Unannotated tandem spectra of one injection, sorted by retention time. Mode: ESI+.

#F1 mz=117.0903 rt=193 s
89.039:6 89.059:19 100.943:6 117.090:100

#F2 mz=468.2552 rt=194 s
80.053:55 133.085:100 151.067:53 177.113:64 188.109:69 269.055:64 276.149:53 465.210:56 465.249:88 468.256:98

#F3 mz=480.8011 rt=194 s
89.059:100 133.085:83 166.091:52 177.110:94 188.101:58 199.124:26 221.138:51 243.149:43 265.165:23 479.248:61

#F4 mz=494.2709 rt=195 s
89.061:6 133.083:11 177.110:7 181.055:6 247.091:6 483.278:7 491.254:16 491.765:12 492.262:10 494.269:100

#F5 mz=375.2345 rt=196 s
151.041:12 183.114:5 195.081:6 213.054:5 234.168:5 249.078:5 253.017:5 357.192:6 373.221:10 375.234:100

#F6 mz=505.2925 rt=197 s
89.058:100 133.085:86 144.077:68 166.090:59 177.111:79 188.104:48 210.114:51 221.137:45 232.131:31 494.300:31

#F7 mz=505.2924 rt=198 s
89.058:59 133.085:100 144.077:56 166.088:23 175.096:15 177.111:54 188.102:60 210.119:32 280.154:25 502.256:15

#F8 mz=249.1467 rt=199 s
115.963:8 139.074:6 171.103:6 189.042:7 198.089:7 209.113:6 217.082:7 231.096:8 234.152:7 249.146:100

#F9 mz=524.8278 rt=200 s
89.059:87 133.084:100 166.090:67 177.114:61 181.051:93 221.140:31 230.154:30 265.163:45 343.102:32 523.277:86

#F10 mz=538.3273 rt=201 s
87.041:20 89.058:62 102.068:13 133.085:100 155.099:26 177.113:65 199.128:12 221.139:20 265.168:15 535.289:10

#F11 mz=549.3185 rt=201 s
89.059:100 133.084:66 166.088:16 177.112:37 188.102:16 210.116:18 221.140:40 232.130:22 249.150:13 547.254:13

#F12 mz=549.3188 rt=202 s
89.058:75 133.086:100 166.089:52 175.094:32 177.110:69 188.102:85 210.114:34 232.128:33 547.245:35 549.313:47

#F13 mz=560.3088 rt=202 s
89.058:5 133.090:5 188.102:7 209.072:5 549.321:11 549.827:5 557.306:11 557.829:6 558.340:5 560.310:100

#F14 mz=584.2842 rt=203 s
125.002:4 181.046:5 184.074:42 268.082:12 412.145:4 581.292:5 581.354:31 582.237:11 582.325:100 584.284:38

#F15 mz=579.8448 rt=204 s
89.058:73 133.085:50 166.091:100 177.114:73 184.074:99 209.079:72 268.084:54 320.181:73 339.123:66 571.329:76

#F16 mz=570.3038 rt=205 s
89.059:11 133.087:26 177.108:6 184.072:100 210.117:11 276.156:7 567.299:20 567.791:10 568.300:14 570.306:58

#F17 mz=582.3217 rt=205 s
89.060:13 153.084:7 184.074:26 209.081:8 265.165:9 571.327:15 579.323:16 579.836:7 580.348:12 582.322:100

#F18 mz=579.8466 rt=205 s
89.056:71 133.085:100 166.091:40 177.114:52 184.072:61 199.125:41 209.081:77 571.327:55 577.284:43 579.841:96

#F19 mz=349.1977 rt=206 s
121.105:8 145.100:5 157.102:8 166.055:5 193.119:5 266.118:5 314.164:6 331.173:5 333.203:4 349.200:100

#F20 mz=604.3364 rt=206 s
89.059:13 133.084:10 232.129:8 593.343:7 593.851:6 594.365:6 601.329:13 601.858:15 602.354:10 604.335:100

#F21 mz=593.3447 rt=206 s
89.059:100 133.086:88 166.089:21 177.110:57 210.116:50 221.140:25 589.812:22 590.320:24 591.369:30 593.343:37

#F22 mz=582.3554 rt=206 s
89.059:82 133.085:100 155.099:40 177.111:63 199.124:17 209.081:11 221.139:41 243.152:28 265.167:13 579.323:14

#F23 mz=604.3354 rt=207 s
89.057:5 133.084:10 151.036:5 166.087:6 314.033:5 593.344:10 593.846:11 601.855:9 602.357:13 604.336:100

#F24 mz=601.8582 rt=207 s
89.059:43 133.064:34 133.088:55 181.047:35 283.174:39 284.177:36 298.169:40 363.176:45 599.377:71 601.851:100

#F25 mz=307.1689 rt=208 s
107.048:76 131.048:100 132.053:25 133.064:38 135.077:14 171.080:17 173.093:20 187.115:21 213.127:31 307.173:80

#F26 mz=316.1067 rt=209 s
107.048:13 181.063:8 185.038:6 199.075:6 201.004:6 211.074:6 250.086:12 259.092:14 260.099:6 316.108:100

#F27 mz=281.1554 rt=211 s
135.080:10 165.067:15 197.061:32 198.060:10 199.074:16 211.074:100 212.082:18 213.095:14 225.089:21 281.152:88

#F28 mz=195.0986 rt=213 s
101.055:7 113.060:6 135.046:6 153.098:6 163.041:37 164.043:7 167.086:7 169.061:6 178.999:6 195.101:100

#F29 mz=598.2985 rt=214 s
125.001:4 184.033:2 184.073:100 185.074:7 299.105:3 323.185:3 595.260:3 595.307:3 595.362:7 598.298:64

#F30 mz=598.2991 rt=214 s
124.997:5 184.047:4 184.073:100 185.077:10 219.097:2 323.184:3 595.281:4 595.347:11 596.346:3 598.299:77

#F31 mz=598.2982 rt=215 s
124.998:9 171.109:4 173.134:5 184.073:99 185.074:16 457.682:5 595.232:12 595.361:18 596.345:5 598.300:100

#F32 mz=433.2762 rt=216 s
179.044:2 209.116:3 231.038:2 287.146:2 337.179:2 399.225:2 417.231:2 431.160:2 431.210:4 433.278:100

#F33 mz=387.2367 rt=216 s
86.094:4 96.068:5 99.044:7 119.087:6 209.153:5 262.035:5 322.012:6 334.713:9 369.221:6 387.235:100

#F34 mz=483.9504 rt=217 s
89.059:100 155.099:96 177.119:55 270.040:53 337.109:73 352.187:56 394.654:56 481.191:100 481.235:93 481.275:97

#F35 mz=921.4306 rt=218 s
197.061:7 211.075:37 212.081:6 213.092:6 225.091:18 281.153:100 282.159:21 299.165:39 300.172:16 461.215:6

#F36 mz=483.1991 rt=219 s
111.077:9 133.085:5 133.115:5 168.107:6 399.145:5 480.272:8 481.184:15 481.245:10 481.285:16 483.195:100

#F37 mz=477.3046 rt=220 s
153.094:4 249.124:5 267.165:5 281.152:7 363.177:4 445.269:6 459.230:5 475.210:6 475.248:8 477.302:100

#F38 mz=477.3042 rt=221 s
199.076:3 251.162:21 279.143:3 281.158:3 296.174:4 299.153:3 461.304:4 475.234:5 475.264:8 477.304:100

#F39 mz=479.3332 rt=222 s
125.058:5 135.121:5 155.100:7 249.146:6 251.123:5 251.161:100 252.167:6 421.213:6 477.194:7 477.299:42

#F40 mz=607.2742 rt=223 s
137.059:47 145.047:53 151.039:37 297.175:35 329.180:37 333.174:36 337.030:35 391.191:41 605.202:64 605.298:100

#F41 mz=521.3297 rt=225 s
109.061:10 251.163:6 293.169:5 295.193:5 319.185:5 429.240:5 482.182:6 519.245:10 519.300:14 521.328:100

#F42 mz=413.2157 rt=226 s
127.079:8 179.108:9 241.107:9 251.162:9 276.054:8 341.186:8 367.175:9 410.267:8 411.210:11 413.212:100

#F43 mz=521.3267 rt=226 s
141.056:8 172.028:7 181.046:9 209.157:6 289.147:9 383.105:7 465.330:6 467.238:8 519.286:35 521.330:100

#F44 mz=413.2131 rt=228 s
143.105:13 169.030:12 191.072:15 359.148:11 366.099:10 368.151:10 393.197:11 411.202:13 411.256:13 413.214:100

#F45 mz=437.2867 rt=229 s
105.071:6 255.088:6 261.035:7 311.011:6 324.161:6 347.222:6 417.253:9 435.235:44 435.272:63 437.286:100

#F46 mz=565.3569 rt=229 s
165.054:10 281.093:12 337.109:18 339.127:12 355.111:10 369.133:10 371.147:14 563.297:26 563.360:14 565.354:100

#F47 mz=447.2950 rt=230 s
123.077:6 157.098:5 272.122:5 287.144:6 289.997:6 385.103:6 393.222:6 411.273:5 414.247:6 447.292:100

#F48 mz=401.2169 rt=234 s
111.079:18 115.960:17 125.094:18 133.969:19 157.088:18 356.998:19 367.000:30 377.006:42 399.247:14 401.219:100

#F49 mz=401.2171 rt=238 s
115.956:14 125.095:23 133.969:18 213.113:16 217.144:16 227.126:27 356.997:21 366.995:22 399.309:16 401.220:100

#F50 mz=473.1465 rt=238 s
145.100:13 225.021:34 243.029:19 247.029:57 261.040:36 399.102:15 455.139:56 456.139:22 457.249:15 473.148:100

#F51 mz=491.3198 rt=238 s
151.111:3 189.094:4 190.873:3 253.121:4 276.999:3 328.018:3 417.259:3 489.245:11 489.287:8 491.318:100

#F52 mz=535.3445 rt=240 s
177.049:3 193.054:3 193.083:3 193.125:3 335.184:4 355.179:3 532.270:3 533.188:3 533.302:17 535.344:100

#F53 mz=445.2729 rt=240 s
97.063:77 145.102:68 155.113:85 183.098:100 315.087:69 373.195:68 385.159:82 427.179:88 443.203:71 443.338:68

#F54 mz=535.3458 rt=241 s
185.061:5 229.069:5 275.161:5 297.087:6 349.190:7 532.292:5 533.181:5 533.262:13 533.305:36 535.344:100

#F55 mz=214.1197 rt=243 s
81.067:20 133.927:10 144.959:10 149.132:14 149.934:9 165.033:12 192.079:21 199.105:11 200.085:11 214.124:100

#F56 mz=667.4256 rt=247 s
97.107:8 377.170:8 407.304:8 415.190:9 485.687:8 659.314:8 664.397:8 665.235:10 665.357:11 667.420:100

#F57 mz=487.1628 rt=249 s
225.021:55 243.034:27 261.042:100 262.047:28 279.161:20 317.064:21 469.153:40 471.256:20 485.163:30 487.156:69

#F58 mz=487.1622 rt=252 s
225.021:51 227.127:39 243.032:47 244.032:19 261.044:86 317.072:20 413.135:17 469.150:69 470.160:16 487.161:100

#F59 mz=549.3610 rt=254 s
149.093:2 221.123:2 235.059:2 401.230:2 491.245:2 531.299:2 546.299:2 547.273:6 547.344:2 549.363:100

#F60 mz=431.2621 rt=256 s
127.071:2 169.094:2 171.097:3 173.127:2 177.041:4 245.137:2 267.172:3 415.237:3 429.244:3 431.260:100

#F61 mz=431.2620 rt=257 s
155.115:2 161.140:2 191.063:2 227.123:3 371.119:2 397.223:2 411.242:2 429.195:2 429.225:3 431.260:100

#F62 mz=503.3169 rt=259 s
162.973:3 189.089:3 243.029:3 293.175:4 341.154:4 373.223:4 447.283:5 501.255:3 501.290:8 503.317:100

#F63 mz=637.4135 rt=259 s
115.954:4 305.164:5 322.088:4 334.111:4 410.243:4 461.288:5 462.283:5 617.213:4 635.374:20 637.414:100

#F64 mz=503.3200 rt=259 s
225.024:3 241.125:3 251.171:2 277.187:2 284.066:3 353.145:3 483.304:3 500.172:3 501.300:4 503.321:100

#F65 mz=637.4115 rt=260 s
237.157:3 268.169:3 270.935:3 277.176:3 281.047:4 367.133:3 635.244:3 635.296:8 635.375:10 637.416:100

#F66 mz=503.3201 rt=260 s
245.139:4 256.961:4 257.034:4 334.176:4 380.038:4 445.176:4 456.161:4 467.213:4 501.303:6 503.321:100

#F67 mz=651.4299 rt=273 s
139.042:3 139.075:3 266.002:3 326.155:3 374.278:3 548.139:3 578.899:3 649.314:4 649.350:6 651.429:100

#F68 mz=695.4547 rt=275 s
379.066:3 387.243:4 435.157:3 486.162:4 499.435:3 622.015:6 692.340:5 693.390:5 693.452:4 695.454:100

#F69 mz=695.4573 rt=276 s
179.101:3 191.146:3 193.115:3 299.207:3 319.296:3 402.227:3 622.033:3 662.227:3 693.371:4 695.455:100

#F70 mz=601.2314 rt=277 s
211.012:11 225.020:11 227.127:17 243.032:22 247.024:14 261.040:34 271.025:11 441.120:18 599.366:11 601.234:100

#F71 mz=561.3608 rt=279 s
175.116:3 355.216:3 371.239:4 381.305:3 385.312:4 541.309:8 541.388:5 559.299:5 559.350:5 561.358:100

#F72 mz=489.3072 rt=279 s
167.112:6 177.166:6 427.126:13 447.173:6 454.112:7 471.242:7 487.230:7 487.259:10 487.334:7 489.305:100

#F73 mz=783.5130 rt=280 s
274.274:8 373.154:8 392.204:8 561.850:8 587.806:8 622.048:7 637.274:9 780.400:15 781.364:7 783.506:100

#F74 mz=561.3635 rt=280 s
127.073:2 139.071:3 145.099:2 173.132:3 200.991:3 371.208:3 400.235:3 541.302:2 559.321:5 561.358:100

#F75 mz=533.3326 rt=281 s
125.098:36 245.139:31 345.226:53 355.206:30 373.218:58 387.235:41 515.323:100 518.323:40 531.289:71 531.362:42

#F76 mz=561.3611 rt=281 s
195.010:3 227.130:3 285.119:3 309.093:3 389.212:3 401.895:3 543.309:4 559.313:6 559.373:4 561.362:100

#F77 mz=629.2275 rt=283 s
225.018:13 227.127:19 247.029:11 261.043:30 317.070:12 441.121:34 455.137:16 627.216:12 627.261:12 629.226:100

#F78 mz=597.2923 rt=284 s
147.115:12 167.114:14 389.171:11 409.183:14 437.216:27 457.234:11 499.156:11 571.203:11 595.341:30 597.287:100

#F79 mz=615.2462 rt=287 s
213.111:18 225.021:14 227.129:22 243.032:37 247.027:26 261.040:56 317.067:19 373.224:20 455.133:14 615.245:100

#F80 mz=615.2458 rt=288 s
225.021:17 229.017:15 243.030:32 247.028:22 261.042:43 262.044:12 299.061:12 317.066:12 455.133:14 615.248:100

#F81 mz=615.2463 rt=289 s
117.091:16 175.131:13 227.128:19 243.036:17 261.041:43 299.056:13 373.224:15 427.137:14 599.439:28 615.243:100

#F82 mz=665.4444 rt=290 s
167.096:2 171.103:2 227.126:5 306.100:2 349.162:2 457.270:2 524.670:2 663.336:3 663.403:4 665.445:100

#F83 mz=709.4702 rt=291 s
184.072:3 215.124:2 243.035:2 269.053:2 278.089:2 467.240:3 706.412:2 707.362:3 707.454:2 709.473:100

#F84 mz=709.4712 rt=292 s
89.058:3 184.074:4 210.974:3 211.171:3 255.117:3 436.283:3 455.741:3 645.044:3 707.465:4 709.473:100

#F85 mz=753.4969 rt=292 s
161.098:8 179.108:6 184.075:8 243.060:5 485.263:8 749.418:5 750.471:8 751.373:10 751.501:10 753.499:100

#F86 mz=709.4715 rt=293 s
119.081:5 137.106:7 227.115:5 255.079:5 278.078:5 289.051:7 706.344:8 707.360:7 707.424:15 709.467:100

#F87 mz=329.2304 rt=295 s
109.103:7 193.862:6 208.883:6 212.986:5 232.855:6 261.044:8 264.876:5 282.884:11 305.908:5 329.230:100

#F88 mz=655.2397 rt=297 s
225.020:13 227.127:14 243.030:20 261.042:41 299.059:14 317.064:15 415.238:13 467.132:18 653.230:15 655.247:100

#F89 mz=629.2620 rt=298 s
225.019:17 227.128:16 243.032:21 261.042:46 299.059:12 317.070:14 387.235:14 469.152:20 627.279:12 629.261:100

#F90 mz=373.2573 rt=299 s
255.140:13 256.972:10 291.197:11 297.998:11 313.104:16 343.112:11 344.216:13 352.192:11 371.275:12 373.254:100

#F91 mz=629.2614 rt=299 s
225.022:24 227.128:24 243.031:28 261.043:58 299.060:16 317.069:24 387.239:25 441.158:15 469.151:19 629.263:100

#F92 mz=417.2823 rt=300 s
87.043:5 97.064:5 119.085:34 129.052:10 248.103:5 380.265:5 387.119:5 415.199:5 415.253:5 417.280:100

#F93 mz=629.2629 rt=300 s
225.019:17 227.128:11 243.032:22 259.047:11 261.044:46 387.236:21 441.163:10 469.147:14 627.282:16 629.264:100

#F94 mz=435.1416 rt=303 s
353.084:15 394.115:11 407.120:13 410.122:11 412.122:100 413.126:18 414.126:11 430.136:67 431.141:13 433.261:20

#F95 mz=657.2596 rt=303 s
225.020:28 227.128:100 228.133:19 243.031:34 261.042:69 415.231:24 469.149:64 470.152:21 471.257:20 657.259:81

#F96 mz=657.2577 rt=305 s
117.091:31 175.132:35 225.022:32 227.127:53 233.176:14 243.030:36 261.042:68 413.120:27 469.154:51 657.255:100

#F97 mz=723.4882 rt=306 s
184.071:4 227.124:2 245.142:2 278.184:1 381.084:1 409.203:2 454.994:1 721.397:2 721.449:2 723.484:100

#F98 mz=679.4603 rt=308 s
184.071:1 297.040:1 676.509:1 677.361:1 679.461:100

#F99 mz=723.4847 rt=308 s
121.100:2 186.075:2 283.058:2 313.232:2 479.269:2 613.140:2 720.441:3 721.399:2 721.473:2 723.487:100

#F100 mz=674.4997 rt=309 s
103.073:10 117.090:25 131.065:13 175.132:34 233.178:15 349.251:15 657.477:23 658.490:13 672.367:9 674.502:100

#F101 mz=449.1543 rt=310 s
369.093:12 383.094:13 403.130:13 421.128:15 426.144:100 427.135:15 444.149:69 447.232:18 447.284:14 447.350:18

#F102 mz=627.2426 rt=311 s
171.113:10 243.031:15 261.042:10 476.990:10 542.008:10 623.035:10 624.034:100 624.346:11 625.033:18 625.324:27

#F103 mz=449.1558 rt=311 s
381.067:11 403.125:11 408.125:11 421.138:35 422.137:14 426.141:100 427.139:41 428.136:11 444.149:78 447.258:12

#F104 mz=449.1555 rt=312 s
403.123:10 408.131:8 421.133:27 424.142:11 426.141:100 427.140:20 428.147:7 444.150:70 445.152:18 446.149:17

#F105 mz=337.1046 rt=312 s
85.064:8 135.120:13 151.109:10 189.865:8 218.060:8 247.106:8 305.062:10 315.061:14 335.215:36 337.108:100

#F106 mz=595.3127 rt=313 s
101.058:20 115.076:16 250.090:12 279.157:11 547.076:15 575.277:15 592.318:12 592.369:25 593.291:13 595.311:100

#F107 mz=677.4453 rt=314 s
94.077:5 136.081:5 210.972:5 215.121:5 333.222:5 437.209:5 675.331:5 675.368:8 675.412:6 677.446:100

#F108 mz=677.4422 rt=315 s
117.091:7 167.105:4 184.073:7 207.094:4 359.163:5 369.152:6 657.416:4 657.458:4 674.380:4 677.442:100

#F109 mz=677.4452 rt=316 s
184.074:6 365.154:4 367.232:3 383.133:3 498.260:3 582.309:3 640.399:3 675.367:3 675.443:3 677.445:100

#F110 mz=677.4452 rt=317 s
139.114:4 193.120:4 227.132:7 257.038:3 365.986:4 518.709:3 522.252:3 558.294:3 675.401:8 677.444:100

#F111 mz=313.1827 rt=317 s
91.056:40 138.137:13 272.069:13 277.217:27 293.052:22 293.211:59 294.216:18 311.204:18 311.219:21 313.181:100

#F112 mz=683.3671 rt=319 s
184.072:32 353.166:32 371.183:37 389.200:100 390.209:22 680.401:31 680.434:25 681.330:23 681.422:21 683.364:25

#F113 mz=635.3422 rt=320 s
143.081:8 195.117:7 245.144:11 317.209:10 495.179:7 600.173:9 600.691:8 617.442:8 633.362:25 635.344:100

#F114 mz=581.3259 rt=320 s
101.055:13 135.082:17 213.129:12 339.154:10 369.139:12 393.228:15 532.289:10 578.405:11 579.330:10 581.334:100

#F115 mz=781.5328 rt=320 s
147.114:4 212.015:4 299.061:4 311.157:4 467.187:4 501.095:4 662.306:3 777.454:4 779.420:8 781.530:100

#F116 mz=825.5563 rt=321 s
352.164:3 385.109:3 511.344:3 512.344:3 531.066:3 682.020:2 821.630:2 822.454:3 823.433:3 825.552:100

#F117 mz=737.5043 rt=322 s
184.074:2 349.091:1 427.196:1 583.287:1 733.539:1 734.549:1 735.372:1 735.420:2 735.472:1 737.502:100

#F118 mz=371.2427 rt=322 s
107.086:13 127.110:33 165.003:12 171.102:20 189.113:10 219.005:10 227.128:26 270.044:11 309.954:11 371.245:100
